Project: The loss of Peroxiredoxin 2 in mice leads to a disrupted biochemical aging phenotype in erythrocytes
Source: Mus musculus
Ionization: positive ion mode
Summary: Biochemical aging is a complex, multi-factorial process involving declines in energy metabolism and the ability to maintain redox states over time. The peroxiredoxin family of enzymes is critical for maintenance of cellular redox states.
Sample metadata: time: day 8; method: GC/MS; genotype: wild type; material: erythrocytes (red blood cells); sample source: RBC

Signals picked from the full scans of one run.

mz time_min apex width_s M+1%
206.3 16.35 4.0e5 5 -
311.3 16.38 1.1e6 2 -
312.4 16.38 4.2e5 1 34
206.3 16.44 3.8e5 3 -
206.2 16.62 3.5e5 4 -
206.2 16.71 3.2e5 2 -
72.5 16.72 2.8e5 3 -
146.7 16.82 2.9e5 2 -
206.5 16.85 6.1e5 3 -
206.5 16.98 4.9e5 2 -
280.5 17.11 2.8e5 1 -
72.4 17.17 2.8e5 5 -
206.2 17.20 3.2e5 3 -
206.4 17.27 3.9e5 3 -
280.7 17.29 3.6e5 1 -
311.4 17.39 3.3e5 2 31
206.2 17.46 4.0e5 2 -
206.3 17.53 3.1e5 4 -
206.3 17.81 2.8e5 3 -
72.5 17.90 4.4e5 4 -
